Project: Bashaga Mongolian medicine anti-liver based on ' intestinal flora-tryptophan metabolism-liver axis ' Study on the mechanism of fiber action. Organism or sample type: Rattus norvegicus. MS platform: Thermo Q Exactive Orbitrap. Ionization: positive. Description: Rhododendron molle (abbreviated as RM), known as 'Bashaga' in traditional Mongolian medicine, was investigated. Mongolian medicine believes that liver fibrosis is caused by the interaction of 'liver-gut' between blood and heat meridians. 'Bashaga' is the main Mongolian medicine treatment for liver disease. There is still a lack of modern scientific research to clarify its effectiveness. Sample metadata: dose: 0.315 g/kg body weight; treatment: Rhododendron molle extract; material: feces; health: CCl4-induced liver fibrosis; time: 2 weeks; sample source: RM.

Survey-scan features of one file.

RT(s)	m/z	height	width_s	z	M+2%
460	457.367	1.6e6	11	1	-
460	439.357	1.3e6	13	1	-
460	333.204	9.6e5	13	-	-
460	476.275	6.9e5	9	-	-
460	421.346	5.2e5	13	-	-
460	436.282	4.9e5	9	-	-
460	497.324	4.2e5	13	-	-
460	504.308	4.0e5	9	-	-
460	193.122	4.0e5	13	-	-
460	683.506	3.1e5	11	-	-
460	484.378	2.8e5	13	-	-
460	453.299	2.6e5	31	-	-
463	277.216	2.5e6	15	1	-
463	295.227	1.4e6	15	1	-
463	371.258	1.1e6	13	-	-
463	644.421	8.0e5	15	-	-
463	365.320	4.9e5	13	1	-
463	407.294	4.2e5	11	-	-
463	197.154	4.0e5	17	-	-
463	459.311	3.9e5	13	-	-
463	339.289	3.0e5	15	-	-
463	524.373	2.0e5	15	-	-
463	130.065	1.9e5	9	-	-
463	313.237	1.9e5	39	-	-
465	257.211	1.0e6	7	-	-
465	413.341	1.0e6	50	1	-
465	658.400	9.6e5	13	1	-
465	325.237	7.8e5	9	-	-
465	309.206	5.7e5	11	-	-
465	331.188	3.9e5	9	-	-
465	728.405	3.1e5	24	-	-
465	253.216	3.0e5	15	-	-
465	307.263	2.0e5	48	-	-
465	641.402	2.0e5	9	-	-
467	291.195	9.2e5	11	-	-
467	310.237	4.4e5	22	-	-
467	300.253	3.8e5	11	-	-
469	385.346	2.4e6	13	1	-
469	417.336	1.6e6	9	1	-
469	518.322	6.7e5	9	-	-
